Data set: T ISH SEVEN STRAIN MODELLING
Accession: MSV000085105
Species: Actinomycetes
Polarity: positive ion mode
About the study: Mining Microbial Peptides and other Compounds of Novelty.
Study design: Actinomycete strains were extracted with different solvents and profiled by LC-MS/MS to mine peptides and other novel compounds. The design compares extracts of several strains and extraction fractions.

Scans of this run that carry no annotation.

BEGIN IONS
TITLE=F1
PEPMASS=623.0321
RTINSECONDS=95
623.0322 100
558.0173 33
540.0063 99
477.9896 42
475.9935 21
455.9874 19
415.9723 13
413.9767 16
393.9717 22
331.9542 11
END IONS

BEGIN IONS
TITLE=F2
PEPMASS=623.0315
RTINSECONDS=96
623.0320 91
558.0171 32
540.0059 100
477.9899 35
475.9932 22
455.9882 20
415.9730 12
413.9769 14
393.9705 20
331.9534 11
END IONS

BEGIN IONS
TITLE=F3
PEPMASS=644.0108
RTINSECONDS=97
644.0169 100
637.9641 12
602.0242 52
582.0129 8
540.0052 9
517.9944 12
412.8455 7
393.9753 7
289.8172 8
249.0831 7
END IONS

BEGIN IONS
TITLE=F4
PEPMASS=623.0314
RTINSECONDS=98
623.0325 89
558.0168 31
541.0084 12
540.0063 100
477.9887 37
475.9941 26
455.9879 22
415.9726 13
413.9760 14
393.9701 23
END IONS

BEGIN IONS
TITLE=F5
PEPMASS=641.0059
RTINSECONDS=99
603.0092 14
602.0151 100
484.8632 11
455.9869 19
418.8978 10
401.0433 11
382.9204 12
278.9133 11
277.8701 10
218.9117 9
END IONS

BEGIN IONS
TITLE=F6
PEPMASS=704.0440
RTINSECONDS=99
677.9606 7
644.0137 100
622.0258 9
602.0106 15
582.0131 8
550.8759 6
456.9629 6
326.0546 9
296.1108 7
288.8938 6
END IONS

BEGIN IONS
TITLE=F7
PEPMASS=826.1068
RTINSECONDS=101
680.7001 7
645.0077 14
644.0098 100
489.0400 7
346.9250 10
304.0652 9
253.0773 7
206.0889 8
205.0833 46
202.0817 14
END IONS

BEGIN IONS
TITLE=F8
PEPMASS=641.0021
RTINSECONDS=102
641.0047 20
603.0237 48
602.0227 100
561.9938 11
560.8987 10
518.0133 14
373.9594 13
328.1272 12
326.9873 11
206.9928 15
END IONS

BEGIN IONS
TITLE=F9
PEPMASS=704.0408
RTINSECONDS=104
645.0276 20
644.0085 100
628.8846 6
622.0204 9
602.0225 12
548.0198 6
460.8643 8
372.0353 8
325.0668 8
291.9001 7
END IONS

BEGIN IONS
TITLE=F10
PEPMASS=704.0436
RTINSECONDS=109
645.0029 17
644.0106 100
602.0302 13
526.8201 5
449.9559 6
419.8230 7
360.0938 5
319.0271 6
204.0647 6
179.0044 5
END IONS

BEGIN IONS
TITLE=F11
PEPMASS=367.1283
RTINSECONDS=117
322.1205 22
321.1183 100
278.0948 13
277.0955 75
251.0802 84
233.0699 24
225.0642 14
207.0513 46
189.0419 25
181.0379 36
END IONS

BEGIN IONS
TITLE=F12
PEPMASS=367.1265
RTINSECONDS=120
322.1225 17
321.1199 100
277.0964 76
252.0839 11
251.0796 81
233.0703 40
207.0555 55
189.0425 9
181.0361 30
163.0265 32
END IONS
